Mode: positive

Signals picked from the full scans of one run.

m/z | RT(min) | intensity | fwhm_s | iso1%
129.946 | 5.50 | 5.1e0 | 6 | -
127.973 | 5.51 | 8.1e0 | 4 | -
759.214 | 5.53 | 8.1e1 | 2 | -
141.958 | 5.53 | 6.7e1 | 11 | -
149.937 | 5.53 | 5.1e0 | 3 | -
111.022 | 5.54 | 5.7e1 | 3 | -
711.181 | 5.54 | 3.0e1 | 5 | -
492.117 | 5.55 | 9.1e0 | 4 | -
835.289 | 5.56 | 2.0e1 | 5 | -
802.193 | 5.56 | 1.5e1 | 4 | -
117.960 | 5.56 | 8.2e0 | 5 | -
184.992 | 5.56 | 6.1e0 | 5 | -
130.968 | 5.58 | 8.4e1 | 29 | -
111.019 | 5.58 | 7.7e1 | 39 | -
100.507 | 5.59 | 1.7e1 | 10 | -
113.967 | 5.60 | 7.7e1 | 7 | -
171.999 | 5.60 | 2.3e1 | 3 | -
258.891 | 5.61 | 1.2e1 | 4 | -
660.180 | 5.62 | 3.7e1 | 5 | -
110.018 | 5.63 | 2.7e1 | 11 | -
115.963 | 5.63 | 2.0e1 | 10 | -
720.228 | 5.64 | 3.2e1 | 5 | -
599.304 | 5.65 | 4.7e1 | 3 | -
113.963 | 5.66 | 8.0e1 | 4 | -
128.953 | 5.66 | 7.4e1 | 23 | -
832.206 | 5.66 | 4.1e0 | 3 | -
115.971 | 5.67 | 1.6e1 | 4 | -
567.165 | 5.68 | 7.7e1 | 3 | -
112.015 | 5.68 | 2.8e1 | 2 | -
102.511 | 5.68 | 6.6e0 | 4 | -
126.965 | 5.71 | 8.1e0 | 3 | -
111.982 | 5.73 | 2.7e1 | 10 | -
117.970 | 5.73 | 8.1e0 | 4 | -
153.011 | 5.73 | 5.1e0 | 4 | -
137.991 | 5.74 | 8.1e0 | 6 | -
213.148 | 5.75 | 2.5e1 | 3 | -
126.969 | 5.76 | 1.0e1 | 4 | -
100.501 | 5.77 | 7.4e0 | 5 | -
141.959 | 5.77 | 7.2e1 | 6 | -
114.069 | 5.77 | 6.8e0 | 6 | -
331.212 | 5.78 | 8.0e0 | 3 | -
110.012 | 5.79 | 2.0e1 | 7 | -
199.986 | 5.80 | 5.1e0 | 5 | -
579.128 | 5.81 | 8.9e1 | 5 | -
331.088 | 5.82 | 2.8e1 | 3 | -
100.519 | 5.82 | 6.1e0 | 4 | -
558.171 | 5.83 | 8.4e1 | 2 | -
720.219 | 5.83 | 7.1e0 | 4 | -
184.983 | 5.84 | 1.5e1 | 5 | -
145.940 | 5.84 | 1.2e1 | 4 | -
141.964 | 5.86 | 7.5e1 | 4 | -
112.016 | 5.87 | 3.7e1 | 3 | -
111.508 | 5.87 | 8.1e0 | 4 | -
832.236 | 5.89 | 7.1e0 | 4 | -
139.039 | 5.90 | 3.8e1 | 3 | -
113.021 | 5.90 | 5.1e0 | 4 | -
121.037 | 5.91 | 1.0e1 | 3 | -
100.506 | 5.92 | 1.7e1 | 9 | -
1722.691 | 5.92 | 9.5e0 | 4 | -
1715.044 | 5.92 | 9.1e0 | 4 | -
527.132 | 5.93 | 1.4e1 | 4 | -
110.019 | 5.94 | 1.9e1 | 6 | -
115.964 | 5.95 | 1.9e1 | 4 | -
111.524 | 5.98 | 1.1e1 | 2 | -
137.988 | 5.98 | 7.7e0 | 5 | -
1048.343 | 5.99 | 1.3e1 | 4 | -
186.964 | 5.99 | 5.5e1 | 3 | -
117.958 | 5.99 | 1.0e1 | 5 | -
141.959 | 6.00 | 6.5e1 | 5 | -
275.894 | 6.00 | 6.8e0 | 4 | -
126.967 | 6.01 | 1.2e1 | 6 | -
113.966 | 6.04 | 8.7e1 | 26 | -
114.971 | 6.05 | 1.9e1 | 4 | -
117.945 | 6.05 | 1.2e1 | 4 | -
128.953 | 6.05 | 7.7e1 | 25 | -
110.014 | 6.05 | 2.4e1 | 4 | -
659.191 | 6.08 | 4.1e1 | 4 | -
100.510 | 6.08 | 1.3e1 | 5 | -
126.962 | 6.10 | 9.1e0 | 4 | -
112.013 | 6.10 | 3.4e1 | 7 | -
131.973 | 6.10 | 6.1e0 | 5 | -
131.928 | 6.10 | 4.8e0 | 5 | -
110.523 | 6.11 | 5.1e0 | 3 | -
629.119 | 6.12 | 3.2e1 | 3 | -
159.965 | 6.12 | 1.5e1 | 8 | -
275.887 | 6.12 | 8.0e0 | 7 | -
110.017 | 6.13 | 2.9e1 | 14 | -
149.953 | 6.13 | 1.2e1 | 5 | -
137.974 | 6.13 | 6.7e0 | 4 | -
141.962 | 6.14 | 7.0e1 | 9 | -
139.016 | 6.14 | 7.1e0 | 4 | -
153.965 | 6.16 | 5.1e0 | 6 | -
154.992 | 6.16 | 2.8e1 | 4 | -
182.965 | 6.16 | 1.6e1 | 6 | -
114.962 | 6.18 | 1.2e1 | 4 | -
114.072 | 6.18 | 6.4e0 | 3 | -
144.987 | 6.18 | 5.8e0 | 2 | -
303.900 | 6.21 | 8.6e0 | 4 | -
165.985 | 6.21 | 7.1e0 | 6 | -
185.979 | 6.21 | 4.1e0 | 5 | -
169.981 | 6.23 | 2.7e1 | 8 | -
182.983 | 6.23 | 2.2e1 | 9 | -
149.957 | 6.23 | 1.6e1 | 4 | -
925.159 | 6.23 | 5.1e0 | 5 | -
113.962 | 6.24 | 7.3e1 | 6 | -
130.969 | 6.26 | 9.1e1 | 25 | -
141.963 | 6.27 | 7.3e1 | 5 | -
111.980 | 6.27 | 3.7e1 | 4 | -
100.507 | 6.27 | 1.4e1 | 4 | -
117.956 | 6.27 | 1.1e1 | 5 | -
689.204 | 6.28 | 5.4e1 | 4 | -
165.980 | 6.28 | 4.1e0 | 4 | -
112.016 | 6.29 | 3.7e1 | 4 | -
131.968 | 6.30 | 8.1e0 | 10 | -
140.999 | 6.31 | 1.1e1 | 3 | -
137.983 | 6.31 | 8.1e0 | 6 | -
430.127 | 6.32 | 8.2e1 | 3 | -
111.984 | 6.32 | 3.7e1 | 8 | -
139.030 | 6.32 | 8.4e0 | 4 | -
128.950 | 6.33 | 7.5e1 | 7 | -
669.167 | 6.33 | 3.2e1 | 4 | -
113.012 | 6.33 | 6.1e0 | 4 | -
771.223 | 6.33 | 3.0e0 | 6 | -
128.953 | 6.36 | 8.2e1 | 12 | -
112.959 | 6.36 | 1.7e1 | 9 | -
114.076 | 6.36 | 1.1e1 | 2 | -
115.972 | 6.37 | 1.9e1 | 6 | -
182.990 | 6.37 | 1.9e1 | 4 | -
112.016 | 6.38 | 3.8e1 | 5 | -
145.932 | 6.39 | 1.2e1 | 6 | -
874.188 | 6.40 | 4.8e1 | 4 | -
110.018 | 6.40 | 2.6e1 | 7 | -
419.074 | 6.40 | 1.7e1 | 4 | -
866.353 | 6.40 | 4.1e0 | 5 | -
258.886 | 6.41 | 1.5e1 | 4 | -
145.925 | 6.41 | 1.3e1 | 5 | -
131.929 | 6.41 | 5.1e0 | 3 | -
143.970 | 6.42 | 1.4e1 | 5 | -
130.969 | 6.43 | 9.2e1 | 7 | -
171.991 | 6.44 | 2.4e1 | 5 | -
236.959 | 6.45 | 6.2e0 | 4 | -
111.523 | 6.48 | 1.7e1 | 4 | -
112.013 | 6.49 | 4.3e1 | 5 | -
102.094 | 6.50 | 9.7e0 | 8 | -
169.984 | 6.51 | 2.4e1 | 3 | -
145.935 | 6.51 | 1.2e1 | 5 | -
182.990 | 6.52 | 2.2e1 | 9 | -
149.030 | 6.52 | 7.1e0 | 5 | -
171.999 | 6.53 | 2.3e1 | 2 | -
151.955 | 6.53 | 5.1e0 | 5 | -
114.971 | 6.54 | 1.1e1 | 6 | -
165.983 | 6.54 | 7.1e0 | 5 | -
143.964 | 6.54 | 1.2e1 | 5 | -
117.934 | 6.54 | 1.2e1 | 3 | -
142.961 | 6.54 | 7.8e0 | 5 | -
176.981 | 6.55 | 6.2e0 | 2 | -
111.521 | 6.56 | 1.2e1 | 2 | -
199.985 | 6.57 | 9.1e0 | 6 | -
158.022 | 6.57 | 8.1e0 | 4 | -
115.964 | 6.58 | 2.9e1 | 3 | -
137.987 | 6.59 | 9.0e0 | 4 | -
113.009 | 6.59 | 1.1e1 | 3 | -
186.961 | 6.60 | 6.3e1 | 7 | -
100.509 | 6.60 | 2.2e1 | 8 | -
100.505 | 6.61 | 2.3e1 | 18 | -
110.018 | 6.62 | 2.7e1 | 12 | -
159.967 | 6.63 | 2.0e1 | 10 | -
155.985 | 6.64 | 8.1e0 | 5 | -
157.035 | 6.67 | 4.1e0 | 6 | -
156.967 | 6.68 | 1.1e1 | 6 | -
102.092 | 6.69 | 9.1e0 | 8 | -
156.996 | 6.69 | 6.5e0 | 5 | -
125.978 | 6.70 | 8.1e0 | 4 | -
111.982 | 6.71 | 3.4e1 | 8 | -
100.507 | 6.71 | 1.9e1 | 4 | -
115.959 | 6.72 | 1.7e1 | 6 | -
131.927 | 6.72 | 4.1e0 | 6 | -
139.034 | 6.73 | 6.1e0 | 3 | -
110.973 | 6.73 | 3.0e0 | 3 | -
149.028 | 6.74 | 8.1e0 | 5 | -
124.962 | 6.74 | 5.1e0 | 4 | -
141.962 | 6.75 | 6.9e1 | 6 | -
128.956 | 6.76 | 8.3e1 | 4 | -
145.925 | 6.76 | 1.4e1 | 7 | -
159.966 | 6.77 | 1.6e1 | 4 | -
112.513 | 6.77 | 8.1e0 | 4 | -
145.936 | 6.78 | 2.2e1 | 8 | -
126.966 | 6.78 | 1.1e1 | 9 | -
128.952 | 6.80 | 8.0e1 | 14 | -
262.878 | 6.81 | 6.1e0 | 4 | -
112.016 | 6.82 | 4.4e1 | 16 | -
112.015 | 6.83 | 5.3e1 | 6 | -
110.019 | 6.83 | 3.2e1 | 5 | -
115.966 | 6.84 | 2.9e1 | 12 | -
127.966 | 6.84 | 6.1e0 | 4 | -
117.953 | 6.85 | 1.4e1 | 3 | -
112.963 | 6.86 | 1.7e1 | 7 | -
144.976 | 6.86 | 5.1e0 | 5 | -
112.519 | 6.87 | 8.1e0 | 6 | -
101.006 | 6.87 | 4.1e0 | 3 | -
102.081 | 6.89 | 7.1e0 | 4 | -
128.952 | 6.90 | 7.9e1 | 11 | -
171.991 | 6.91 | 2.4e1 | 13 | -
100.010 | 6.91 | 5.1e0 | 3 | -
125.965 | 6.91 | 4.6e0 | 3 | -
184.984 | 6.92 | 1.7e1 | 5 | -
1707.661 | 6.92 | 8.1e0 | 4 | -
172.956 | 6.92 | 6.1e0 | 6 | -
149.037 | 6.92 | 4.1e0 | 6 | -
141.959 | 6.93 | 6.5e1 | 6 | -
113.008 | 6.94 | 7.1e0 | 8 | -
241.890 | 6.95 | 2.2e1 | 6 | -
563.313 | 6.96 | 5.1e0 | 4 | -
154.994 | 6.97 | 2.7e1 | 10 | -
171.149 | 6.97 | 3.9e0 | 3 | -
102.506 | 6.98 | 6.1e0 | 4 | -
112.962 | 6.98 | 1.6e1 | 5 | -
145.953 | 6.98 | 1.2e1 | 3 | -
125.959 | 6.98 | 3.9e0 | 2 | -
110.021 | 6.99 | 2.9e1 | 5 | -
100.506 | 6.99 | 1.8e1 | 4 | -
100.512 | 7.00 | 1.9e1 | 9 | -
141.963 | 7.01 | 6.9e1 | 3 | -
113.004 | 7.01 | 7.1e0 | 5 | -
497.145 | 7.02 | 3.6e1 | 5 | -
112.953 | 7.02 | 1.3e1 | 5 | -
165.982 | 7.02 | 1.0e1 | 6 | -
117.928 | 7.02 | 7.1e0 | 2 | -
146.984 | 7.03 | 4.1e0 | 5 | -
102.500 | 7.03 | 4.1e0 | 3 | -
157.996 | 7.04 | 9.1e0 | 5 | -
102.090 | 7.04 | 8.1e0 | 12 | -
186.959 | 7.05 | 6.5e1 | 11 | -
111.979 | 7.06 | 2.5e1 | 4 | -
330.069 | 7.06 | 2.5e1 | 3 | -
114.965 | 7.06 | 1.0e1 | 3 | -
293.837 | 7.06 | 3.0e0 | 4 | -
141.965 | 7.08 | 7.1e1 | 5 | -
125.957 | 7.09 | 5.1e0 | 2 | -
128.954 | 7.09 | 7.8e1 | 7 | -
110.016 | 7.10 | 3.2e1 | 23 | -
102.094 | 7.12 | 9.7e0 | 6 | -
139.984 | 7.13 | 2.0e1 | 4 | -
133.096 | 7.14 | 1.4e1 | 3 | -
107.077 | 7.14 | 7.2e0 | 4 | -
266.064 | 7.14 | 8.4e1 | 4 | -
149.134 | 7.14 | 6.4e1 | 5 | -
715.361 | 7.14 | 2.6e1 | 3 | -
505.321 | 7.14 | 1.0e1 | 4 | -
352.222 | 7.15 | 8.9e1 | 6 | -
385.160 | 7.15 | 6.5e1 | 5 | -
328.228 | 7.15 | 7.1e0 | 5 | -
213.154 | 7.16 | 3.1e1 | 5 | -
115.966 | 7.19 | 2.8e1 | 8 | -
159.971 | 7.19 | 2.1e1 | 3 | -
111.518 | 7.19 | 1.3e1 | 4 | -
111.983 | 7.20 | 3.3e1 | 8 | -
186.964 | 7.21 | 6.7e1 | 9 | -
140.967 | 7.22 | 1.3e1 | 3 | -
149.028 | 7.23 | 1.2e1 | 2 | -
144.988 | 7.23 | 7.8e0 | 3 | -
126.954 | 7.25 | 8.1e0 | 10 | -
141.963 | 7.25 | 7.8e1 | 20 | -
186.958 | 7.25 | 6.6e1 | 7 | -
303.881 | 7.26 | 1.5e1 | 3 | -
111.522 | 7.28 | 1.2e1 | 4 | -
102.089 | 7.28 | 1.0e1 | 6 | -
186.956 | 7.29 | 6.1e1 | 3 | -
169.981 | 7.30 | 3.0e1 | 4 | -
182.980 | 7.30 | 2.8e1 | 6 | -
158.001 | 7.30 | 7.8e0 | 5 | -
110.512 | 7.30 | 3.0e0 | 5 | -
145.946 | 7.31 | 1.9e1 | 3 | -
159.964 | 7.31 | 1.5e1 | 7 | -
112.520 | 7.32 | 6.1e0 | 4 | -
149.958 | 7.33 | 1.0e1 | 4 | -
111.976 | 7.34 | 2.3e1 | 4 | -
275.880 | 7.36 | 1.0e1 | 4 | -
140.989 | 7.37 | 1.6e1 | 5 | -
113.965 | 7.38 | 9.0e1 | 34 | 16
112.017 | 7.38 | 5.2e1 | 8 | 16
176.977 | 7.38 | 1.0e1 | 4 | -
117.964 | 7.39 | 9.9e0 | 5 | -
201.004 | 7.39 | 9.1e0 | 3 | -
109.021 | 7.40 | 5.1e0 | 4 | -
159.974 | 7.41 | 1.7e1 | 4 | -
143.960 | 7.42 | 2.2e1 | 10 | -
112.966 | 7.42 | 1.6e1 | 4 | -
112.523 | 7.42 | 1.1e1 | 4 | -
111.975 | 7.42 | 1.8e1 | 4 | -
155.985 | 7.42 | 4.1e0 | 6 | -
141.964 | 7.44 | 8.1e1 | 10 | -
101.058 | 7.44 | 4.1e0 | 4 | -
186.957 | 7.45 | 6.5e1 | 5 | -
149.963 | 7.45 | 8.6e0 | 3 | -
159.968 | 7.46 | 2.1e1 | 7 | -
100.009 | 7.47 | 7.1e0 | 4 | -
821.192 | 7.47 | 5.1e0 | 4 | -
110.016 | 7.48 | 3.0e1 | 8 | -
139.992 | 7.48 | 2.9e1 | 6 | -
102.090 | 7.48 | 7.1e0 | 4 | -
130.967 | 7.49 | 8.8e1 | 18 | -
323.086 | 7.50 | 3.9e1 | 4 | -
1704.601 | 7.50 | 6.1e0 | 4 | -
165.127 | 7.51 | 3.9e1 | 8 | -
140.996 | 7.51 | 1.1e1 | 4 | -
149.034 | 7.52 | 6.1e0 | 5 | -
186.966 | 7.53 | 6.0e1 | 6 | -
171.994 | 7.53 | 2.6e1 | 6 | -
114.965 | 7.53 | 1.2e1 | 5 | -
169.980 | 7.54 | 3.0e1 | 8 | -
115.969 | 7.55 | 2.7e1 | 7 | -
145.929 | 7.56 | 1.5e1 | 7 | -
127.975 | 7.56 | 5.1e0 | 5 | -
149.134 | 7.57 | 8.8e1 | 5 | -
387.167 | 7.57 | 6.6e1 | 3 | -
114.974 | 7.57 | 1.5e1 | 5 | -
143.956 | 7.57 | 1.3e1 | 4 | -
110.509 | 7.57 | 7.1e0 | 5 | -
102.081 | 7.57 | 4.1e0 | 4 | -
465.263 | 7.57 | 4.1e0 | 5 | -
362.288 | 7.58 | 4.5e1 | 4 | -
426.171 | 7.58 | 2.8e1 | 4 | -
507.355 | 7.58 | 1.8e1 | 4 | -
107.083 | 7.58 | 1.4e1 | 3 | -
596.290 | 7.58 | 1.3e1 | 3 | -
163.111 | 7.58 | 4.1e0 | 7 | -
112.961 | 7.59 | 2.0e1 | 5 | -
151.111 | 7.59 | 1.1e1 | 4 | -
880.259 | 7.60 | 8.1e0 | 3 | -
389.155 | 7.63 | 1.8e1 | 4 | -
167.138 | 7.65 | 1.1e1 | 5 | -
102.098 | 7.65 | 5.1e0 | 4 | -
163.134 | 7.66 | 4.2e0 | 5 | -
149.043 | 7.66 | 4.1e0 | 5 | -
137.131 | 7.67 | 4.2e1 | 3 | -
139.994 | 7.67 | 2.3e1 | 5 | -
105.069 | 7.67 | 1.9e1 | 4 | -
121.101 | 7.67 | 1.3e1 | 8 | -
140.958 | 7.67 | 7.0e0 | 5 | -
110.523 | 7.67 | 6.1e0 | 5 | -
297.105 | 7.69 | 1.2e1 | 3 | -
100.012 | 7.69 | 4.2e0 | 6 | -
100.504 | 7.69 | 1.6e1 | 3 | -
102.091 | 7.71 | 7.1e0 | 6 | -
102.031 | 7.71 | 6.4e0 | 6 | -
119.088 | 7.72 | 2.3e1 | 3 | -
135.118 | 7.72 | 1.3e1 | 4 | -
139.015 | 7.72 | 7.1e0 | 4 | -
1705.042 | 7.72 | 5.1e0 | 4 | -
141.965 | 7.75 | 7.1e1 | 9 | -
241.886 | 7.76 | 2.5e1 | 5 | -
139.033 | 7.78 | 7.1e0 | 6 | -
110.018 | 7.79 | 3.7e1 | 8 | -
114.971 | 7.79 | 1.7e1 | 12 | -
101.001 | 7.79 | 4.3e0 | 5 | -
186.962 | 7.80 | 8.1e1 | 3 | -
111.520 | 7.80 | 2.0e1 | 6 | -
201.005 | 7.80 | 8.1e0 | 7 | -
140.999 | 7.82 | 1.4e1 | 4 | -
100.508 | 7.84 | 2.4e1 | 13 | -
171.997 | 7.85 | 2.6e1 | 5 | -
112.519 | 7.85 | 1.0e1 | 4 | -
101.504 | 7.86 | 8.1e0 | 4 | -
163.988 | 7.86 | 4.4e0 | 3 | -
141.962 | 7.87 | 8.6e1 | 12 | -
111.517 | 7.87 | 2.0e1 | 4 | -
186.960 | 7.88 | 7.3e1 | 6 | -
157.991 | 7.88 | 6.3e0 | 5 | -
117.963 | 7.89 | 1.1e1 | 3 | -
115.963 | 7.90 | 2.9e1 | 6 | -
114.977 | 7.91 | 1.3e1 | 8 | -
621.235 | 7.91 | 1.0e1 | 4 | -
576.184 | 7.91 | 7.1e0 | 4 | -
567.316 | 7.92 | 9.4e1 | 3 | -
257.230 | 7.92 | 3.7e1 | 5 | -
111.979 | 7.92 | 3.5e1 | 5 | -
638.236 | 7.93 | 9.1e1 | 4 | -
568.327 | 7.93 | 3.0e1 | 5 | -
154.993 | 7.93 | 3.0e1 | 12 | -
115.968 | 7.93 | 2.9e1 | 4 | -
169.976 | 7.93 | 2.6e1 | 4 | -
679.251 | 7.93 | 1.9e1 | 5 | -
111.522 | 7.94 | 1.9e1 | 4 | -
511.233 | 7.94 | 4.9e0 | 5 | -
638.226 | 7.95 | 8.9e1 | 8 | -
547.275 | 7.95 | 2.4e1 | 5 | -
143.960 | 7.95 | 1.8e1 | 5 | -
1461.368 | 7.95 | 1.1e1 | 6 | -
199.976 | 7.95 | 1.0e1 | 3 | -
100.006 | 7.95 | 8.1e0 | 4 | -
140.999 | 7.97 | 1.7e1 | 7 | -
239.896 | 7.98 | 6.1e0 | 7 | -
169.980 | 7.99 | 3.6e1 | 9 | -
130.967 | 8.02 | 9.2e1 | 12 | -
112.016 | 8.02 | 7.0e1 | 32 | -
139.986 | 8.02 | 3.4e1 | 6 | -
141.966 | 8.02 | 8.9e1 | 7 | -
124.954 | 8.02 | 7.1e0 | 10 | -
160.964 | 8.02 | 5.1e0 | 2 | -
